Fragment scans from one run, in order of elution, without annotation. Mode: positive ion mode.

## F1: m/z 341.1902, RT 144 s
mass      height
86.0959   83
271.1532  26
286.1543  20
295.6768  34
296.1741  18
304.6822  22
327.1925  100
327.6944  27
328.1977  23
339.2117  18

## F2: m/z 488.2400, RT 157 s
mass      height
89.0591   24
133.0865  17
182.0825  10
213.0981  6
285.1249  6
345.1451  100
346.1514  14
349.1358  11
486.2293  7
488.2439  17

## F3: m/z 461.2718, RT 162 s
mass      height
95.0833   5
177.1622  8
297.2245  6
315.2309  12
333.2485  8
389.2507  83
390.2522  13
445.3314  25
459.2544  12
461.2735  100

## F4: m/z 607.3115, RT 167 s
mass      height
180.1015  100
181.1044  9
229.1332  13
257.1278  34
285.1266  13
303.1323  24
315.1266  9
482.2280  41
605.3005  11
607.3124  58

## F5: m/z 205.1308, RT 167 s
mass      height
118.0646  70
122.1013  100
178.1146  83
181.0974  95

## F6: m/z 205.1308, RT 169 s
mass      height
110.0442  12
146.9641  10
147.0848  8
176.0510  8
176.0984  8
178.1211  42
181.9518  15
196.1264  10
205.1345  100

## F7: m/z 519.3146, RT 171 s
mass      height
128.0691  11
389.2484  4
406.2399  3
447.2946  60
448.2931  12
449.2852  2
516.3303  10
517.3311  3
517.3701  2
519.3137  100

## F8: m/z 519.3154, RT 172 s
mass      height
128.0703  17
130.0870  5
199.1290  2
447.2939  55
448.2982  10
449.2910  2
472.3396  2
516.3318  14
517.3395  8
519.3152  100

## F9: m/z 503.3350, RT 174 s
mass      height
95.0492   62
115.0541  46
145.1011  70
147.1163  95
159.1132  81
173.0931  54
187.1501  46
205.1589  49
485.3292  100
501.3079  63

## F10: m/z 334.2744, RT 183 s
mass      height
91.0547   36
92.0577   6
128.0641  6
145.1024  6
241.1939  4
242.2096  28
272.2646  8
315.2036  14
324.6626  5
334.2766  100

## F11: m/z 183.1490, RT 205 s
mass      height
85.0665   13
121.0967  4
141.9608  8
156.1365  100
157.1444  8
183.1455  90

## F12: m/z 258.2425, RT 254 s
mass      height
136.9351  3
154.9391  4
172.9500  3
190.9633  4
212.2339  8
230.2485  44
231.2504  3
240.2325  15
241.2299  3
258.2437  100

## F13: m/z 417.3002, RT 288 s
mass      height
149.0952  24
165.0901  100
177.0901  22
191.1045  20
203.1067  14
205.1214  19
381.2770  21
399.2883  87
400.2936  21
417.3015  61

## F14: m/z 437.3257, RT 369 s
mass      height
81.0707   11
95.0841   5
117.0710  3
121.0981  3
177.1647  3
189.1574  3
421.1564  3
435.2695  6
435.3251  4
437.3255  100

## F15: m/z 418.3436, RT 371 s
mass      height
95.0842   4
123.1175  4
136.0511  14
137.0592  40
138.0669  13
150.0656  3
177.0898  31
178.0937  4
400.3329  100
401.3356  40

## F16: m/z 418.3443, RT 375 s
mass      height
133.0801  6
136.0521  16
137.0579  35
138.0635  7
161.0785  6
163.0749  6
177.0902  28
400.3320  100
401.3380  26
402.3436  13

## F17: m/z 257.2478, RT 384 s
mass      height
75.0430   14
83.0838   22
89.0595   26
103.0784  25
108.0888  12
125.0851  11
135.0998  13
139.1120  19
187.1735  27
257.2493  100

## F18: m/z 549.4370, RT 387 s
mass      height
89.0570   4
109.0997  3
117.0931  4
123.1158  3
133.0826  6
142.0260  6
157.0969  3
177.1189  3
311.2936  100
312.2950  21

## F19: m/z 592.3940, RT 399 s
mass      height
117.0922  8
150.0682  21
151.0748  75
152.0801  12
162.0753  11
165.0905  13
191.1080  16
217.0857  6
416.3655  100
417.3685  19

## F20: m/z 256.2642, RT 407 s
mass      height
84.0831   7
97.0992   12
133.1076  15
256.2654  100

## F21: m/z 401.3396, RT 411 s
mass      height
95.0871   22
133.0986  25
151.0329  12
163.1156  20
175.1147  20
253.1951  17
357.3008  13
383.3243  36
399.3742  44
401.3373  100

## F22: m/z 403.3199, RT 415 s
mass      height
95.0863   6
105.0696  3
121.1003  8
137.1326  3
149.0966  100
149.1318  4
150.0992  12
161.0855  2
401.2921  4
401.3476  5

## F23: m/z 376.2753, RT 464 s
mass      height
105.0677  45
119.0851  67
123.1161  48
133.0986  51
145.1004  51
147.1192  53
157.1016  66
171.1158  48
177.1637  54
376.2780  100

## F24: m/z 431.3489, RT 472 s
mass      height
98.9837   100
116.9932  10
151.0744  5
165.0918  15
167.0663  7
177.0941  4
205.1265  5
414.3550  3
429.3733  7
431.3490  10

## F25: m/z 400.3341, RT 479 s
mass      height
121.0651  5
136.0503  11
137.0583  32
138.0661  7
150.0689  4
162.0671  3
163.0731  4
177.0901  22
398.3521  4
400.3312  100

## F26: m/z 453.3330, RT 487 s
mass      height
83.0876   3
98.9837   3
149.1325  4
187.0358  97
205.0468  6
234.0931  9
450.3491  2
451.3558  2
451.4037  3
453.3309  100

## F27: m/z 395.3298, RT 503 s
mass      height
109.0642  6
125.1326  8
129.0662  6
134.0963  8
135.1195  5
137.1322  7
165.0705  5
199.1131  8
259.2426  8
395.3310  100

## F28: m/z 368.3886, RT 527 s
mass      height
88.0769   9
102.0899  4
186.1165  13
187.0963  5
187.1249  25
191.1615  6
199.1264  8
228.2278  4
354.3052  6
368.3870  100

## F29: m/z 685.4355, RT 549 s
mass      height
327.0745  1
384.1451  1
439.2033  1
440.2086  1
496.2649  2
497.2751  2
608.3987  1
664.4656  2
665.4599  3
685.4374  100

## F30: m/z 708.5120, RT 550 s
mass      height
327.0777  27
383.1401  20
439.2029  35
495.2660  75
496.2690  26
551.3276  20
607.3894  19
663.4538  100
664.4576  47
708.5104  12

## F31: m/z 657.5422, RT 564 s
mass      height
145.1015  17
159.1146  10
201.1609  15
309.2574  37
310.2556  11
337.2527  25
355.2611  100
356.2623  35
373.2747  8
639.5412  14

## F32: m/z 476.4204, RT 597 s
mass      height
151.0735  4
167.0726  4
348.2688  9
349.2661  5
431.3520  11
432.3584  5
473.3020  3
473.3984  5
474.4024  5
476.4223  100

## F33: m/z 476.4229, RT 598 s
mass      height
151.0782  5
160.1121  7
167.0717  3
322.2545  6
348.2685  7
431.3481  11
457.3614  4
473.3974  5
474.4057  6
476.4227  100

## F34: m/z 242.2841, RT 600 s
mass      height
94.0634   4
242.2861  100

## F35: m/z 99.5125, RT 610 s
mass      height
87.0054   23
88.0050   34
88.9999   4
90.9441   7
92.9451   4
96.0101   33
97.0109   100
97.0983   12
98.0069   28

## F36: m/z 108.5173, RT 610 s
mass      height
82.0126   25
85.0070   24
86.0078   27
87.0034   86
87.1017   26
97.0108   72
98.0111   55
104.0183  22
105.0140  21
106.0131  100

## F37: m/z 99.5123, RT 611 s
mass      height
78.0025   8
79.0741   7
79.9983   8
87.0038   35
88.0046   24
88.0893   5
89.0016   5
96.0097   19
97.0100   100
98.0071   15

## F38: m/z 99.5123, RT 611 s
mass      height
87.0040   64
88.0045   13
89.0009   7
90.9457   5
92.9496   5
93.9439   4
96.0088   58
97.0097   100
98.0048   5

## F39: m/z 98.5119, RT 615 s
mass      height
77.9987   5
86.0059   5
87.0043   68
88.0039   7
90.9472   4
96.0098   100
97.0097   16

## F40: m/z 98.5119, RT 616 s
mass      height
82.9964   10
86.0051   17
87.0030   100
88.0039   22
88.0482   3
91.0047   11
92.9912   4
96.0104   51
97.0081   13

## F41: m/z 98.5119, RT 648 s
mass      height
82.9959   8
86.0057   10
87.0045   52
90.9472   18
95.0113   26
96.0091   100
97.0102   8

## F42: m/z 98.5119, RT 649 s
mass      height
78.0001   7
86.0044   8
87.0047   66
88.9544   5
95.0106   11
96.0098   100

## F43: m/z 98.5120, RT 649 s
mass      height
74.9555   3
86.0063   8
87.0038   63
87.0312   8
89.0309   3
95.0172   5
96.0094   100

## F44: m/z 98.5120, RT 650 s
mass      height
74.9266   7
77.9983   5
87.0039   100
88.0029   6
89.0587   5
90.9464   11
95.0112   17
96.0090   84

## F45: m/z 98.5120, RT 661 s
mass      height
87.0030   34
88.9503   23
90.9506   25
96.0085   100
96.0663   6

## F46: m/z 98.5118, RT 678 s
mass      height
78.0023   11
86.0043   6
87.0044   76
88.9473   13
95.0127   8
96.0094   100
96.1173   7

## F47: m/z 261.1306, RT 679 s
mass      height
134.0516  6
173.9363  6
203.9986  5
208.8767  13
214.9339  8
236.8841  6
237.9814  5
239.0727  8
259.1087  14
261.1324  100

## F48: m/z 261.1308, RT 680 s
mass      height
85.1010   15
102.0899  12
175.0006  9
196.9164  11
200.8896  9
225.8802  11
232.9024  8
237.9817  9
250.0709  10
261.1328  100

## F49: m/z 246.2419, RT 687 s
mass      height
88.0747   32
179.0014  10
246.2385  100

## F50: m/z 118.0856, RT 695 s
mass      height
105.5200  13
118.0855  100

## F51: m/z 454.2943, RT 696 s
mass      height
95.0870   14
98.9825   13
110.0721  12
143.9555  13
145.0814  12
187.0347  55
257.2443  10
264.1794  18
282.2734  11
313.2701  100

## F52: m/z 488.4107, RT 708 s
mass      height
163.0595  7
165.0901  16
178.0852  5
207.0879  8
217.1309  4
222.1135  11
362.2847  5
470.3802  6
486.4088  12
488.4111  100

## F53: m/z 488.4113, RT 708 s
mass      height
165.0916  14
178.0806  5
203.1082  4
207.0906  7
210.1132  4
222.1132  23
223.1162  5
485.4365  4
486.4089  14
488.4097  100

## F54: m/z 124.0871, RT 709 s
mass      height
107.0571  18
124.0840  100

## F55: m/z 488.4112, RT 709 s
mass      height
163.0635  6
165.0899  36
176.0702  4
189.0817  3
207.0885  7
221.1045  3
222.1133  22
485.4363  3
486.4150  17
488.4107  100

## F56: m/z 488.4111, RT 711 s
mass      height
151.0750  7
163.0620  5
165.0912  53
166.0926  10
191.1014  6
222.1121  20
223.1176  5
348.2650  5
486.4091  8
488.4106  100

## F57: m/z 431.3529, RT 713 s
mass      height
98.9836   25
151.0747  34
165.0531  15
165.0919  34
166.0916  14
167.0709  64
207.0995  18
413.3416  20
429.3798  17
431.3551  100

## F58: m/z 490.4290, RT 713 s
mass      height
163.0641  5
165.0905  100
166.0944  14
175.1130  4
207.0903  5
210.1124  8
222.1127  13
223.1172  5
348.2686  4
488.4123  93

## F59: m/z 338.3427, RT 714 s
mass      height
81.0697   19
100.0704  15
114.0891  22
121.1026  27
124.1094  15
125.1311  12
184.1763  15
200.8589  15
266.2290  12
338.3436  100

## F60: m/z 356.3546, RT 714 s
mass      height
95.0835   15
109.1070  13
149.1299  14
151.1050  13
170.1546  22
310.3058  36
338.3404  100
339.3435  36
354.2716  17
354.3375  25

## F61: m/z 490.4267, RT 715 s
mass      height
163.0647  3
165.0900  100
166.0950  10
176.0824  3
205.1213  3
207.0863  4
222.1167  3
429.3710  5
430.3788  3
488.4106  52

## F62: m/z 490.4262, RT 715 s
mass      height
151.0764  4
165.0904  100
166.0937  9
205.1242  3
210.1143  4
222.1108  9
429.3719  8
430.3605  3
487.4201  3
488.4121  56

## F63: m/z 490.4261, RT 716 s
mass      height
125.1324  3
163.0644  4
165.0901  100
166.0930  10
205.1200  3
222.1135  8
348.2711  3
429.3683  4
487.4611  3
488.4134  45

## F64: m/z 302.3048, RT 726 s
mass      height
109.0311  14
133.0822  12
199.1729  11
241.2755  12
280.8416  7
282.2668  9
284.2859  9
300.6822  6
302.3065  100

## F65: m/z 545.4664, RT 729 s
mass      height
95.0847   8
100.0748  32
117.1010  100
119.0863  7
165.0902  67
166.0916  10
178.0844  5
205.1210  10
526.4217  11
527.4312  7

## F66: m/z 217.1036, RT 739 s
mass      height
216.0954  15
216.7813  12
217.1022  100
217.1481  17

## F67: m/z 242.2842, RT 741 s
mass      height
236.8812  12
242.2823  100

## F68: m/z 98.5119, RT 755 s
mass      height
77.9992   7
85.9134   2
86.0050   13
87.0037   71
87.0429   2
88.0040   9
90.9474   7
95.0114   28
96.0095   100

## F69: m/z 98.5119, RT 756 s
mass      height
74.9359   5
76.9992   7
86.0071   6
87.0044   60
87.0710   4
88.9505   5
90.9476   8
95.0142   6
96.0084   100
97.0088   5

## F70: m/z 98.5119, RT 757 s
mass      height
86.0065   14
87.0044   77
90.9486   4
95.0083   13
96.0090   100
97.0111   13

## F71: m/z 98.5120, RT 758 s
mass      height
87.0031   70
88.0045   4
89.9589   4
90.9437   6
95.0127   20
96.0098   100
97.0097   26

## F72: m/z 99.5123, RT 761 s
mass      height
78.9976   11
87.0040   86
88.0046   22
89.0062   16
96.0091   70
96.1096   10
97.0093   100

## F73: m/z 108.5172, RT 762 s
mass      height
85.0085   14
87.0035   31
88.0040   13
95.0131   13
96.0089   44
97.0096   100
98.0062   30
100.0195  12
106.0156  17
107.0117  16

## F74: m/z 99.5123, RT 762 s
mass      height
87.0041   67
88.0053   39
96.0093   100
97.0106   51
98.0108   9

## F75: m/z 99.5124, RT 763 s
mass      height
77.9997   6
87.0056   59
87.0819   7
88.0055   16
88.0234   4
90.9477   8
92.9481   5
96.0098   100
97.0094   76
98.0089   13

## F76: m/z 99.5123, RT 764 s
mass      height
77.9985   5
87.0035   75
88.0078   6
88.0215   19
96.0091   60
97.0089   100
97.0888   5

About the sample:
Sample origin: Homo sapiens
MS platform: maXis
Preparation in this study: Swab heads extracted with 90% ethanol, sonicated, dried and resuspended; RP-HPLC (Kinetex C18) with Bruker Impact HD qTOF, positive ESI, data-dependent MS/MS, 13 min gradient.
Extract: 90% ethanol
Method: RP C18 LC-MS/MS positive, maXis qTOF
Material: feces (swab extract)
Data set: AMG 500 antibiotics 09222016
Tags: Fecal, American Gut, antibiotic
Accession: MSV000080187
